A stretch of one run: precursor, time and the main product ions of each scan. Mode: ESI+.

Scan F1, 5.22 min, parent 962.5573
Peak m/z  RA
841.4823  2544
756.4307  1422
638.3870  3389
542.2980  3250
539.3192  1672
528.2810  1273
482.2978  1562
446.2474  2612
445.2446  10000
397.2440  1702
360.1916  3789
347.1798  1669
346.1761  7925
334.1761  2174
318.1808  1317
300.1919  6274
277.1545  2312
199.1074  2023

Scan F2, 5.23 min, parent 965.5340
Peak m/z  RA
842.4889  1532
841.4841  2625
756.4289  1495
639.3912  1333
638.3876  3625
543.3021  1343
542.2991  3940
539.3184  1787
482.2975  1971
446.2476  2764
445.2444  10000
397.2446  2056
360.1914  4382
346.1769  7739
334.1772  1587
301.1958  1412
300.1918  7212
199.1074  2219

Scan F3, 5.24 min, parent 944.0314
Peak m/z  RA
842.4859  557
841.4828  1196
756.4309  760
639.3909  1349
638.3884  3547
601.3350  707
542.2986  1213
539.3185  1238
446.2482  1864
445.2449  7017
397.2453  1128
360.1924  1832
347.1797  923
346.1762  4541
318.1812  912
264.1420  1559
263.1389  10000
199.1074  1372

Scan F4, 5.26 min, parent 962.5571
Peak m/z  RA
841.4848  1759
638.3898  3169
543.2988  1200
542.2986  3521
539.3192  1598
482.2951  1359
457.2464  1180
446.2465  2646
445.2448  10000
397.2466  1608
361.1950  1205
360.1911  4692
347.1810  1359
346.1762  6338
300.1924  6055
277.1517  1400
263.1389  1437
199.1061  2385

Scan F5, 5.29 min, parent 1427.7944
Peak m/z  RA
1070.6173  828
1069.6118  2361
1068.6105  3767
984.5608  1145
983.5562  1813
913.5222  1145
912.5211  1830
842.4872  1892
841.4843  3987
757.4329  880
756.4286  2284
625.3756  809
624.3732  2379
539.3180  1005
446.2476  2527
445.2445  10000
397.2455  2126
346.1762  2903

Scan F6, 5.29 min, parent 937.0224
Peak m/z  RA
841.4871  1000
806.4431  797
625.3759  1026
624.3712  2947
539.3210  866
528.2830  1647
446.2492  1322
445.2448  5244
431.2296  1868
397.2454  1381
360.1917  1137
347.1798  1146
346.1760  6206
318.1815  999
278.1575  1815
277.1548  10000
243.1714  793
199.1071  1554

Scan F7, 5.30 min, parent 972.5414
Peak m/z  RA
841.4814  2236
756.4307  1556
624.3719  3491
543.2990  1285
542.2980  4153
539.3184  1566
516.2822  2615
457.2448  1392
446.2472  2391
445.2445  9800
397.2448  2273
361.1956  1332
360.1915  5742
346.1761  6548
335.1798  1597
334.1760  10000
318.1818  1210
199.1068  1879

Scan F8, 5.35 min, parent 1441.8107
Peak m/z  RA
1084.6284  670
1083.6306  2095
1082.6260  3445
984.5532  996
983.5571  1864
913.5250  1054
912.5176  1426
842.4832  1691
841.4853  3496
757.4362  1021
756.4299  2197
638.3875  1794
539.3159  1118
468.2849  892
446.2495  2267
445.2449  10000
397.2438  2236
346.1756  2744

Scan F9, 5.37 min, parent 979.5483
Peak m/z  RA
841.4816  1171
638.3884  2142
624.3737  1597
542.2979  4275
539.3181  1373
516.2819  2164
459.2608  3130
446.2460  1786
445.2458  6602
397.2448  2054
361.1945  1578
360.1924  6807
347.1776  1132
346.1757  4160
335.1786  2053
334.1767  10000
231.1491  1252
199.1073  1216

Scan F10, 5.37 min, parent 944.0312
Peak m/z  RA
842.4845  620
841.4825  1092
756.4296  712
625.3735  699
624.3724  2430
542.2973  1982
539.3184  872
459.2608  936
446.2480  1445
445.2452  5376
431.2289  811
397.2445  992
360.1920  2296
347.1795  692
346.1764  3450
278.1580  1794
277.1548  10000
199.1073  882

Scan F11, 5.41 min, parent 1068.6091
Peak m/z  RA
1068.6012  635
912.5271  963
842.4891  820
841.4794  1959
757.4222  693
756.4318  1832
624.3710  1766
539.3218  1028
468.2791  1416
447.2524  654
446.2448  2729
445.2433  10000
398.2487  1178
397.2458  2209
347.1792  1398
346.1755  6948
312.1955  981
199.1062  1251

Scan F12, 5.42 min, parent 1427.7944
Peak m/z  RA
1070.6145  765
1069.6112  1486
1068.6096  3096
984.5518  1038
983.5562  1849
913.5218  1042
912.5206  1825
842.4836  1632
841.4831  3013
757.4323  933
756.4330  1726
625.3701  748
624.3715  2510
468.2845  937
446.2463  3093
445.2443  10000
397.2468  2659
346.1759  3279

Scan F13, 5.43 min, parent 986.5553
Peak m/z  RA
855.4929  975
639.3892  1203
638.3879  2605
601.3340  975
542.2966  2791
539.3196  1121
516.2797  1527
460.2628  1365
459.2607  4355
446.2487  1615
445.2443  5801
397.2429  1470
361.1942  1331
360.1913  6147
346.1765  3093
335.1805  2040
334.1758  10000
231.1480  1134

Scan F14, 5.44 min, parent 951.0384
Peak m/z  RA
842.4859  638
841.4828  1216
756.4292  771
639.3900  1053
638.3880  2937
542.2977  1504
539.3178  980
459.2602  982
446.2483  1525
445.2448  5679
397.2448  1024
360.1919  1851
347.1799  736
346.1761  3782
318.1808  691
278.1581  1700
277.1546  10000
199.1075  1078

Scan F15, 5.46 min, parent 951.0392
Peak m/z  RA
842.4856  570
841.4838  1143
756.4299  790
639.3914  1224
638.3873  3167
542.2979  1350
539.3193  1072
459.2602  748
446.2473  1658
445.2449  6377
397.2437  1085
360.1917  1990
347.1789  878
346.1761  4216
318.1810  847
278.1583  1686
277.1544  10000
199.1072  1328

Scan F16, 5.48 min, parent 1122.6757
Peak m/z  RA
1083.6267  1591
1082.6251  3118
841.4781  1484
756.4288  815
653.3684  1379
639.3965  767
638.3845  1763
543.3006  900
542.2990  1497
459.2597  1714
446.2444  1798
445.2449  6260
360.1900  1102
346.1769  3110
278.1577  2126
277.1544  10000
199.1074  834
84.0809  754

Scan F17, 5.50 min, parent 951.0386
Peak m/z  RA
841.4831  1278
653.3627  1370
638.3869  2537
624.3717  1281
542.2975  1453
539.3204  1208
460.2621  1484
459.2585  3918
446.2496  1653
445.2456  7422
397.2425  1276
360.1916  4360
347.1802  1766
346.1759  6182
294.1806  1301
278.1570  1571
277.1548  10000
199.1084  1666

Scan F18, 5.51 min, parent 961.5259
Peak m/z  RA
840.4272  1969
756.4213  1196
653.3981  1105
652.3984  1504
601.3324  1003
553.3335  1171
459.2589  2008
446.2459  2159
445.2428  7559
411.2633  934
360.1908  2296
347.1787  994
346.1762  5996
278.1581  3076
277.1540  10000
263.1373  1157
261.1222  912
199.1084  1743

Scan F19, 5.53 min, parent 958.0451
Peak m/z  RA
856.5005  693
855.4955  749
652.4030  1885
638.3858  1448
601.3302  706
542.3022  1021
460.2667  663
459.2597  2839
446.2463  1829
445.2451  5015
443.2252  657
360.1905  2695
347.1790  795
346.1751  3411
318.1790  757
278.1588  1755
277.1546  10000
199.1072  1306

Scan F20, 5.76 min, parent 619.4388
Peak m/z  RA
619.4418  10000
558.0140  1740
541.0108  1041
540.0074  7212
477.9911  2136
475.9899  1508
455.9865  986
415.9710  1168
413.9754  1016
393.9688  969
351.9560  616
331.9527  534
313.1599  623
209.0786  545
181.0842  790
123.0788  667
123.0430  534
97.0648  547

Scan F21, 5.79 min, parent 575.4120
Peak m/z  RA
575.4123  10000
573.4186  677
573.3652  1008
329.1513  856
313.1622  431
295.1529  530
255.1191  588
235.1302  483
197.0752  726
195.1004  660
181.0833  950
153.0891  428
151.0766  561
147.1160  439
139.0762  552
137.0545  431
123.0787  735
123.0420  854

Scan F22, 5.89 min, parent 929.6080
Peak m/z  RA
543.3524  863
478.2994  1110
477.3009  2524
476.2994  10000
475.2912  2986
474.2840  5547
372.3131  1862
255.1227  1216
237.1095  1260
197.0794  1857
195.1031  1265
183.0620  916
181.0844  1115
179.1042  1023
137.0552  1265
123.0794  911
123.0410  873
97.0635  931

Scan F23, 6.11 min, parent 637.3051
Peak m/z  RA
637.3046  2729
583.2446  673
582.2468  3027
581.2427  10000
526.1819  1183
525.1802  4028
469.1168  847
394.0887  743
393.0867  4617
338.0271  471
337.0227  3896
239.0472  719
147.1150  945

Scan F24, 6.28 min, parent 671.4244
Peak m/z  RA
671.4247  10000
450.2673  981
449.2661  808
408.2442  1823
407.2413  7144
361.2197  1849
360.2148  7085
313.1588  643
255.1252  760
253.1039  571
251.1249  717
237.1089  603
209.0792  654
195.0975  580
181.0828  673
137.0581  590
123.0792  601
123.0403  658

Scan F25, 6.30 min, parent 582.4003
Peak m/z  RA
322.1285  5171
304.1186  3894
302.1021  1802
294.1328  2959
277.1258  1288
276.1234  7808
260.1292  1218
258.1120  1598
248.1276  2449
233.1356  1592
232.1324  10000
231.1204  1348
230.1169  8789
204.1381  2976
203.1060  972
202.1217  1461
179.0329  1036
169.0495  1956

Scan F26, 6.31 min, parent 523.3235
Peak m/z  RA
523.3179  974
521.3093  10000
465.2467  1194

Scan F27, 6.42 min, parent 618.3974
Peak m/z  RA
618.3984  8530
616.3824  10000
615.4509  980
560.3222  818
558.0179  1429
540.0061  4727
477.9905  1958
393.9677  1010
369.1699  812
329.1548  1117
313.1613  1058
295.0968  1019
267.0970  884
255.1195  992
197.0790  907
195.1002  1183
137.0564  1301
123.0410  2410

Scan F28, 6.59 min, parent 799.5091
Peak m/z  RA
799.5093  10000
664.4091  446
663.4084  1150
489.3057  673
488.2975  2627
409.2469  185
408.2438  879
407.2402  3411
279.1560  808
266.1502  173
253.1049  197
219.1236  219
209.0774  198
195.0987  205
184.0726  768
151.0719  398
137.0565  271
123.0406  378

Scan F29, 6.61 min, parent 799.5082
Peak m/z  RA
799.5094  10000
664.4099  394
663.4068  1473
578.3537  334
577.3488  309
504.2766  361
489.3019  1102
488.2980  3474
408.2443  1154
407.2409  5005
219.1244  294
209.0771  511
193.0844  288
184.0737  989
181.0834  438
151.0721  396
137.0570  275
123.0406  409

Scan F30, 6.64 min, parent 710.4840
Peak m/z  RA
404.2072  2250
394.1497  2520
386.1957  5557
377.1425  2004
376.1393  9175
374.1216  2810
358.2010  2473
358.1274  2368
348.1442  6558
332.1481  1959
330.1336  10000
314.1383  2217
312.1237  2549
304.1523  1663
302.1389  7114
286.1432  4470
284.1277  8379
256.1341  2004

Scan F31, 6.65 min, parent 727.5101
Peak m/z  RA
725.4738  1877
676.4064  7349
675.3891  3284
674.3904  10000
460.2679  2031
404.2082  2188
394.1519  2712
386.1961  3376
376.1404  3418
374.1263  2075
358.2029  1813
348.1428  2981
330.1331  6069
302.1387  2793
284.1287  3247
279.1569  2415
255.1208  1864
123.0403  2651

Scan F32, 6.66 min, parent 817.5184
Peak m/z  RA
817.5189  10000
814.5293  164
762.4539  150
761.4576  394
560.3910  231
558.3750  293
455.2281  146
403.1908  154
255.1233  160
237.1087  166
223.0910  184
209.0792  370
197.0787  196
195.0998  227
193.0815  164
181.0850  168
137.0566  414
123.0410  223

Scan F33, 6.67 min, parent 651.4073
Peak m/z  RA
651.4076  10000
649.3922  3882
648.4355  238
596.3448  160
595.3461  645
594.3337  193
593.3289  500
279.1566  273
279.0865  180
223.0954  446
123.0410  179

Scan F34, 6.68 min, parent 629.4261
Peak m/z  RA
396.2725  2656
379.2135  3645
329.1566  4409
305.1388  4434
284.1508  4082
278.1469  3757
277.1434  9756
263.1258  2915
249.1474  3293
221.0805  3899
209.0789  2930
203.0697  10000
193.0851  2756
181.0833  3899
175.0730  2817
161.0613  2690
137.0571  4165
123.0408  3706

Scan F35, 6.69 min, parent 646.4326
Peak m/z  RA
646.4296  10000
644.4149  1270
587.4059  976
586.4085  3145
474.2792  1087
341.1563  893
329.1551  1407
280.1544  1432
255.1185  1120
237.1108  850
235.1329  1050
234.1472  1149
209.0779  1021
197.0771  1073
195.0984  889
181.0823  1191
123.0816  945
123.0409  1603

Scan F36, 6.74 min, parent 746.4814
Peak m/z  RA
746.4808  10000
744.4662  6318
690.4201  443
688.4050  428

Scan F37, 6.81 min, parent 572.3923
Peak m/z  RA
572.3927  10000
513.3735  526
512.3699  1616
461.2702  593
460.2674  1833
401.2476  277
400.2462  1360
348.1419  379
317.1721  209
288.1201  366
267.1409  244
266.1383  1661
249.1310  345
248.1277  2073
230.1171  261
220.1328  443
202.1219  880
175.1117  151

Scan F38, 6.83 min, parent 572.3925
Peak m/z  RA
572.3909  10000
512.3715  1257
461.2965  1541
460.2688  2167
400.2461  1510
329.1570  1628
313.1584  1249
266.1396  1261
255.1211  1909
253.1055  1626
248.1278  2314
237.1060  1270
209.0768  1390
197.0765  1606
195.0972  1255
181.0832  2385
137.0564  1879
123.0396  2351

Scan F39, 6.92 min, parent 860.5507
Peak m/z  RA
860.5494  10000
858.5367  777
805.4877  99
804.4881  233

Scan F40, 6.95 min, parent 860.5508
Peak m/z  RA
860.5502  10000
858.5346  1245
805.4924  123
804.4871  282

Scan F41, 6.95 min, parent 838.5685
Peak m/z  RA
532.2922  1158
515.2822  1383
514.2811  3840
504.2229  2263
459.2224  1305
458.2171  4722
448.1601  4934
440.2072  1617
430.1511  2178
420.1664  3723
412.2103  1603
403.1575  2651
402.1548  10000
385.1453  1342
384.1445  5703
374.1609  1865
356.1495  3945
338.1389  2002

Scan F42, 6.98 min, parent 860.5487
Peak m/z  RA
860.5489  10000
858.5330  6040
802.4725  242
527.3031  543
471.2368  505
415.1751  556

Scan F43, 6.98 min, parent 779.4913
Peak m/z  RA
779.4918  10000
777.4766  2642
776.5190  132
724.4345  174
723.4315  474
721.4127  183
295.1154  205
255.1172  121
184.0706  215
137.0566  110

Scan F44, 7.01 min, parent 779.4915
Peak m/z  RA
779.4907  9453
777.4763  10000
723.4260  488
721.4141  579

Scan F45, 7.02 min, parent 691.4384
Peak m/z  RA
691.4402  10000
689.4750  783
688.4758  1675
632.4213  650
631.4202  1504
579.3142  651
519.2930  703
329.1564  635
325.1643  519
269.1010  1760
255.1207  535
252.0935  407
251.0911  2549
233.0804  739
223.0936  514
205.0847  768
137.0554  393
123.0406  368

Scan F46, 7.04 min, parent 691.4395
Peak m/z  RA
691.4399  10000
689.4805  1573
688.4766  2218
632.4233  702
631.4216  2244
628.4563  389
579.3183  432
571.3945  363
519.2924  673
329.1572  476
325.1636  654
269.1016  3679
252.0931  367
251.0916  2932
233.0806  1055
223.0962  555
205.0863  691
187.0747  474

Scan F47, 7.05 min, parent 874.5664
Peak m/z  RA
874.5645  10000
872.5511  7827

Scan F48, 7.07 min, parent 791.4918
Peak m/z  RA
791.4925  10000
736.4305  188
735.4294  446
415.1934  60
279.1548  87
255.1191  60
237.1080  60
197.0778  68
181.0839  56
123.0410  78

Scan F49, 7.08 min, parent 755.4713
Peak m/z  RA
755.4717  10000
753.4606  154
700.4145  145
699.4039  275
405.2268  111
397.1832  126
381.1854  135
369.1890  111
331.1544  139
267.1175  131
255.1171  145
237.1091  130
209.0767  165
197.0750  118
184.0728  1050
181.0820  126
137.0563  169
123.0391  211

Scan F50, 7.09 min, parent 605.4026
Peak m/z  RA
605.4033  10000
603.4420  422
602.4395  597
546.3872  700
545.3800  2155
494.2815  276
493.2778  1202
490.3152  243
489.3200  226
434.2547  204
433.2550  1024
321.1309  361
226.0786  260
225.0750  3171
207.0649  718
197.0801  251
179.0687  419
161.0593  470

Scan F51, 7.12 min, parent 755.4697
Peak m/z  RA
755.4677  10000
397.1843  797
383.1671  839
369.1835  1153
283.1158  719
255.1177  1153
253.1039  829
237.1089  1053
223.0943  1323
211.0923  805
209.0764  1862
197.0769  1796
195.0988  1059
184.0727  6646
181.0828  714
137.0555  1281
123.0416  1689
122.0950  766

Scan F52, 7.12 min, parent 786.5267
Peak m/z  RA
735.4289  3444
727.5023  2593
726.4905  4887
614.3655  2205
445.2216  2084
435.1650  1247
389.1582  2173
379.1013  1645
364.1748  1714
347.1678  1566
346.1637  4753
333.0958  1597
318.1692  1767
300.1588  1389
209.0778  1192
184.0727  10000
137.0549  1176
123.0415  1405

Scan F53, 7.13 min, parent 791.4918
Peak m/z  RA
791.4922  10000
789.5294  109
788.5258  238
787.5230  61
736.4331  196
735.4305  355
728.5193  60
661.3494  96
123.0403  77

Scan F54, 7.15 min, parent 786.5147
Peak m/z  RA
786.5136  10000
735.4267  1528
727.5065  781
726.4908  1515
519.2939  1344
491.3024  905
445.2198  1038
417.2267  1788
371.1485  793
364.1758  570
346.1653  1791
343.1549  1356
318.1687  514
315.1599  549
300.1595  557
269.0802  2134
237.1094  536
184.0721  3425

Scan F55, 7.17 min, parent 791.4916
Peak m/z  RA
791.4922  10000
789.5507  52
788.5413  85
737.4271  54
736.4312  220
735.4283  472
662.3530  66
661.3538  95
279.1561  60
123.0415  59

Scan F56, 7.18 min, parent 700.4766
Peak m/z  RA
700.4775  10000
641.4594  607
640.4547  1254
588.3535  692
529.3325  291
528.3298  692
387.2012  294
341.1563  333
321.1540  320
320.1478  1594
274.1429  548
267.1208  294
255.1198  367
237.1076  355
209.0759  360
181.0859  330
137.0570  407
123.0408  693

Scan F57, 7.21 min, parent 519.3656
Peak m/z  RA
519.3661  10000
517.4593  1124
517.3715  4551
516.4415  486
408.2425  403
407.2388  3010
347.1775  338
293.1318  354
277.1390  356
255.1177  564
251.1268  329
237.1055  403
209.0793  352
197.0775  384
191.0691  332
181.0815  392
123.0414  896
122.0955  903

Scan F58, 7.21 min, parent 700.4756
Peak m/z  RA
700.4759  10000
640.4515  1136
588.3513  811
528.3311  609
385.1845  1072
341.1555  759
329.1567  830
325.1607  733
267.1202  645
255.1196  929
237.1102  674
209.0765  769
197.0789  630
195.0987  1008
193.0825  690
181.0827  983
137.0573  764
123.0415  1283

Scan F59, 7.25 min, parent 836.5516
Peak m/z  RA
836.5524  10000
735.4893  712
734.4804  1194
689.4109  2048
688.4047  3425
660.4126  813
632.4179  611
632.3404  697
586.3353  605
459.2234  772
385.1877  579
341.1580  684
293.1366  583
269.1346  609
255.1171  723
197.0766  766
181.0831  648
123.0400  607

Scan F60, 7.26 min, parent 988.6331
Peak m/z  RA
988.6332  10000
986.6168  1267
933.5701  78
932.5692  147

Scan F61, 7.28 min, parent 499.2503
Peak m/z  RA
497.2742  6460
309.1681  3582
295.1528  4893
255.1199  5576
253.1044  4509
251.1221  3528
239.1242  3816
237.1085  6738
235.1331  4414
209.0774  4775
197.0772  3816
195.0979  7324
181.0838  10000
179.1016  4905
177.0881  3464
137.0571  8101
123.0404  9639
122.0951  5884

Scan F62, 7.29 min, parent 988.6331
Peak m/z  RA
988.6323  10000
986.6187  2974

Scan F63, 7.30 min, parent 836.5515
Peak m/z  RA
836.5527  10000
735.4832  477
734.4856  746
689.4083  753
688.4063  1562
660.4079  553
586.3350  762
558.3464  533
512.2603  782
486.2867  806
484.2665  538
468.2770  507
255.1174  452
223.0919  498
209.0795  548
181.0810  634
137.0556  445
123.0414  552

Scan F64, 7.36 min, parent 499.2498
Peak m/z  RA
369.1870  2639
295.1534  3081
255.1198  4785
253.1059  2279
237.1093  5381
223.0960  2438
209.0813  2383
197.0770  2355
195.0974  4131
193.0822  3164
183.0614  2803
181.0832  6328
179.1013  2369
177.0855  2568
165.0506  2279
137.0552  4502
123.0407  10000
122.0964  4199

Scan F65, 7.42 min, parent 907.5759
Peak m/z  RA
907.5762  10000
905.5590  740
904.6100  140
852.5314  137
851.5081  313
517.2592  136
473.2280  170
399.1971  154
325.1629  144
309.1382  142
255.1188  275
253.1056  158
237.1062  133
209.0793  191
197.0750  225
181.0836  225
137.0577  164
123.0415  213

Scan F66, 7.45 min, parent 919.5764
Peak m/z  RA
919.5759  10000
864.5220  85
863.5110  235
255.1225  60
137.0550  52
123.0416  83

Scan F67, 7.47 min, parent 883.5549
Peak m/z  RA
883.5540  10000
881.5296  320
827.4866  395
499.2511  249
481.2416  271
441.2070  232
409.2160  220
379.1717  222
323.1440  274
309.1626  222
281.1321  283
267.1209  333
255.1216  236
253.1411  239
251.1274  284
211.0952  419
123.0423  287
122.0962  291

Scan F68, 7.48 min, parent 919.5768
Peak m/z  RA
919.5767  10000
917.6179  135
916.6096  188
915.6088  68
864.5101  118
863.5141  274
407.2409  59
197.0774  51
181.0815  67
123.0414  84

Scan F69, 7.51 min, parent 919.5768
Peak m/z  RA
919.5759  10000
917.6229  192
916.6221  281
915.6105  102
864.5120  75
863.5113  250
329.1552  61
269.1389  68
267.1200  67
266.1492  70
255.1209  75
251.1223  80
211.0955  81
209.0758  69
197.0801  116
195.0963  83
137.0566  111
123.0414  85

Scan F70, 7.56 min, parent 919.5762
Peak m/z  RA
919.5759  10000
917.6180  874
916.6140  1792
915.5972  254
856.5840  312
499.2519  351
443.2265  267
378.1883  285
327.1422  238
311.1512  265
255.1192  421
223.0951  275
209.0787  298
195.0985  576
181.0822  337
179.0660  239
137.0564  400
123.0412  630

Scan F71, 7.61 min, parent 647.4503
Peak m/z  RA
647.4492  10000
537.3411  325
535.3250  1284
423.1989  361
387.2021  305
343.1760  406
341.1570  630
329.1574  971
311.1462  370
255.1184  517
237.1095  312
209.0775  410
197.0772  430
195.0984  362
181.0827  433
137.0570  737
123.0411  741
122.0959  529

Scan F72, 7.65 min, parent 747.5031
Peak m/z  RA
747.5041  10000
745.5414  768
744.5389  1477
687.4825  1130
666.5313  374
635.3745  539
575.3551  498
387.1966  450
385.1820  358
269.1017  731
255.1199  492
253.1025  482
252.0917  492
251.0906  2612
205.0858  642
181.0828  361
137.0561  570
123.0410  524

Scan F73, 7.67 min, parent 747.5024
Peak m/z  RA
747.5016  10000
745.5400  1266
744.5369  2399
688.4828  692
687.4807  1461
684.5190  384
635.3774  423
575.3594  535
387.2000  468
270.1054  478
269.1010  1782
255.1188  360
251.0909  2192
233.0806  654
223.0959  454
205.0865  360
137.0561  354
123.0401  499

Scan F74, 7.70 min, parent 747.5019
Peak m/z  RA
747.5018  10000
745.5418  2644
744.5374  3516
688.4875  959
687.4783  1941
635.3776  772
575.3599  701
403.1987  646
387.1984  660
385.1813  674
269.1016  3386
255.1212  829
251.0911  3347
223.0936  726
197.0772  664
181.0829  535
137.0568  581
123.0399  1165

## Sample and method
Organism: Acrodontium salmoneum
Mass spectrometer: impact HD
Preparation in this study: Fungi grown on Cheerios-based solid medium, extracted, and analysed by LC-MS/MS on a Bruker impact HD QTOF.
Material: fungal culture extract
Medium: Cheerios-based medium
Dataset: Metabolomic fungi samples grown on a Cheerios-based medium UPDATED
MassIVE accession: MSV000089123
